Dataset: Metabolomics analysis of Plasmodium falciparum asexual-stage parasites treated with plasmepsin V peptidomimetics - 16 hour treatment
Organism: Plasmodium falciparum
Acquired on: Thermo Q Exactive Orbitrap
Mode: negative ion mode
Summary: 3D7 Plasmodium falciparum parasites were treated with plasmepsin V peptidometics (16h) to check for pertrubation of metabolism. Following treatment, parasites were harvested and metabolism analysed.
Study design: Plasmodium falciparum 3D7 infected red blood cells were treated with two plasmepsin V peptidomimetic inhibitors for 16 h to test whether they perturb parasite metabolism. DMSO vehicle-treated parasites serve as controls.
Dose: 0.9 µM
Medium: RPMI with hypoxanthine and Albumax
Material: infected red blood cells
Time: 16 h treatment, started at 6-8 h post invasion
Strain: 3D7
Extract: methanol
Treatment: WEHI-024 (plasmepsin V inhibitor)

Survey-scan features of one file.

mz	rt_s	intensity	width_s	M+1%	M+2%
239.077	835	3.2e5	20	-	-
184.832	835	2.9e5	14	-	-
258.764	835	2.7e5	13	-	-
275.054	837	6.8e6	15	9	33
166.028	838	4.4e5	9	-	-
245.078	838	3.5e5	14	-	-
199.805	839	2.6e5	13	-	-
261.137	841	2.7e6	27	14	31
713.475	843	4.1e6	31	42	43
169.834	843	2.9e5	12	-	-
487.306	844	1.1e7	45	28	36
215.033	844	6.6e6	13	7	32
130.051	844	1.3e6	16	-	-
170.833	844	5.4e5	12	-	-
172.831	844	4.1e5	13	-	-
275.087	844	3.7e5	9	-	-
134.926	844	3.4e5	23	-	-
134.865	844	3.2e5	37	-	-
168.836	844	3.2e5	12	-	-
166.039	844	2.7e5	17	-	-
380.009	845	6.5e5	14	14	37
417.965	845	5.1e5	16	-	-
328.059	845	3.5e5	19	-	-
132.868	846	3.3e5	34	-	-
306.113	846	3.3e5	14	-	-
419.962	846	3.0e5	14	-	-
88.040	847	1.2e6	6	-	-
152.535	848	1.5e6	14	12	-
651.117	848	3.9e5	13	29	24
306.076	849	4.5e7	15	12	4
344.032	849	2.5e6	17	13	11
613.162	849	5.4e5	10	23	13
272.089	850	6.6e5	13	12	-
203.995	851	3.7e5	12	-	-
130.062	853	3.8e6	15	5	-
88.040	854	1.7e6	11	4	-
381.988	856	2.5e5	14	13	18
168.018	857	9.5e5	13	5	8
230.018	857	6.5e5	13	9	8
299.088	857	3.0e5	9	6	-
154.062	858	4.6e6	21	7	-
334.126	858	3.3e5	11	13	-
118.051	859	1.8e6	12	5	-
298.115	859	6.9e5	10	11	-
244.059	860	1.2e6	14	7	-
182.059	862	4.0e5	14	-	-
531.255	865	4.7e5	18	26	90
421.870	871	3.5e5	19	9	-
247.094	873	3.1e5	13	-	-
146.046	875	3.7e7	14	6	1
331.055	875	6.4e5	11	11	8
283.958	875	4.9e5	17	4	15
369.011	875	4.5e5	12	12	18
406.966	875	4.4e5	12	14	23
598.382	875	2.8e5	11	34	-
184.002	876	4.8e6	16	5	9
239.968	876	9.0e5	17	8	16
321.914	876	8.8e5	18	-	-
102.056	876	4.8e5	13	4	-
740.501	876	2.9e5	218	-	-
128.035	877	2.1e6	15	5	-
146.034	878	2.8e5	13	-	-
739.499	879	6.0e5	230	-	-
179.056	883	4.9e5	39	-	-
513.329	884	1.9e6	228	-	-
325.125	885	1.5e6	12	14	-
452.332	885	1.1e6	209	-	-
329.087	886	3.4e5	12	-	-
597.398	886	3.4e5	15	38	-
145.062	887	2.2e7	15	6	1
183.018	887	2.9e6	15	6	7
127.051	887	8.2e5	15	7	-
420.886	887	3.5e5	14	6	-
282.974	888	5.6e5	14	10	16
320.930	889	6.5e5	14	-	-
245.018	890	1.2e6	15	7	-
238.984	890	6.9e5	15	7	16
95.986	891	6.3e5	13	-	-
451.329	892	4.0e6	213	-	-
171.007	895	9.1e5	14	4	-
132.030	898	7.4e6	14	5	1
307.898	898	4.0e5	14	-	-
169.986	898	1.4e6	14	4	8
225.953	898	4.4e5	13	-	-
429.058	899	2.9e5	12	-	-
95.986	902	9.2e5	15	3	-
131.046	909	4.7e6	15	5	1
268.958	909	2.7e5	14	-	-
169.002	910	9.5e5	14	5	-
224.969	910	4.2e5	13	-	-
113.036	910	4.1e5	15	-	-
231.003	911	5.4e5	14	8	9
306.914	912	3.1e5	15	-	-
606.074	913	2.8e5	13	22	-
124.007	913	2.6e5	15	-	-
241.093	915	3.0e5	14	-	-
426.022	918	7.9e5	19	-	-
214.049	918	2.6e5	15	-	-
261.038	919	9.0e5	13	-	-
259.022	920	1.4e6	13	8	-
347.040	923	2.9e5	14	14	-
95.986	923	1.3e6	6	-	-
206.947	926	3.3e5	16	-	-
168.991	928	7.8e5	14	4	-
96.970	928	5.0e5	17	-	-
229.083	928	3.0e5	15	-	-
95.986	932	1.3e6	10	-	-
104.035	933	1.1e6	7	-	-
147.030	934	2.2e6	14	6	1
474.729	934	4.6e5	57	-	-
129.019	935	3.1e5	14	-	-
254.873	936	5.9e5	49	-	-
174.088	936	3.4e5	14	6	-
538.728	936	3.0e5	52	-	-
360.862	936	2.8e5	56	-	-
154.916	937	4.8e6	74	-	-
298.862	937	1.5e6	55	-	-
162.948	937	1.0e6	98	-	-
156.914	937	7.2e5	71	-	-
172.926	937	5.8e5	74	-	-
203.992	937	3.5e5	16	-	-
498.774	937	2.7e5	55	-	-
236.861	938	9.5e6	59	-	-
398.818	938	9.1e5	54	8	30
238.859	939	2.0e6	55	-	-
104.035	939	1.6e6	12	4	-
200.903	939	5.7e5	69	-	-
198.905	940	4.0e6	72	-	-
95.986	940	1.0e6	3	-	-
338.816	940	7.8e5	54	3	-
376.771	940	3.9e5	51	-	-
294.826	941	3.7e5	53	-	-
260.906	942	1.7e6	73	-	-
438.772	942	5.3e5	52	-	-
237.865	942	2.5e5	56	-	-
512.684	943	4.0e5	59	10	-
300.859	943	3.7e5	52	-	-
262.903	943	2.9e5	62	-	-
336.818	944	2.7e6	53	-	-
674.644	944	3.5e5	53	38	-
177.931	944	2.7e5	33	-	-
116.960	945	1.6e7	100	-	-
436.774	945	1.4e6	57	-	-
139.976	945	1.4e6	17	3	8
292.828	945	1.3e6	58	-	-
118.958	945	1.2e6	99	-	-
574.686	945	3.1e5	50	-	-
612.643	945	2.8e5	56	16	61
160.949	946	1.3e7	100	3	-
216.916	946	1.6e6	71	-	-
636.688	946	4.4e5	51	-	-
374.773	947	1.0e6	51	5	-
536.730	947	6.3e5	58	19	-
430.740	947	3.9e5	56	-	-
218.914	948	2.9e5	54	-	-
96.970	950	5.2e5	4	-	-
677.499	958	8.0e5	197	-	-
472.750	960	3.6e5	30	-	-
410.749	960	2.9e5	41	-	-
259.022	961	5.4e5	15	-	-
225.161	962	3.2e6	397	-	-
190.892	962	2.8e6	16	-	-
194.947	962	8.9e5	11	-	-
372.794	962	7.8e5	24	-	-
152.936	962	7.6e5	16	-	-
252.848	962	7.2e5	11	-	-
234.882	962	7.1e5	15	-	-
192.890	962	4.1e5	17	-	-
328.804	962	4.0e5	21	-	-
96.970	963	5.9e6	12	-	-
196.926	963	2.3e6	16	-	-
272.838	963	2.2e6	20	2	22
134.926	963	1.6e6	15	-	-
232.902	963	1.1e6	12	-	-
308.814	963	6.9e5	13	-	-
176.936	963	4.2e5	11	-	-
408.770	963	2.8e5	14	-	-
226.165	970	4.8e5	264	-	-
94.981	970	3.6e5	362	-	-
678.502	970	3.5e5	195	-	-
145.014	971	7.8e5	14	7	-
95.986	973	7.9e5	14	2	-
289.033	974	3.8e5	15	-	-
133.014	990	7.3e6	14	4	1
115.004	993	3.7e5	17	4	-
565.048	999	7.3e5	15	17	7
259.022	1017	7.7e5	16	-	-
179.056	1020	1.9e6	16	7	1
220.887	1028	3.3e5	77	2	-
96.970	1034	5.2e5	4	-	-
175.036	1036	3.2e5	14	7	-
338.067	1041	9.7e5	13	12	5
514.329	1044	9.1e5	100	25	-
487.306	1044	4.9e5	81	29	37
611.146	1045	2.5e6	14	27	14
96.970	1046	5.8e5	15	-	-
649.101	1046	4.5e5	14	28	22
305.069	1046	4.2e5	13	27	-
184.986	1052	8.1e5	21	-	-
96.970	1057	5.6e5	8	-	-
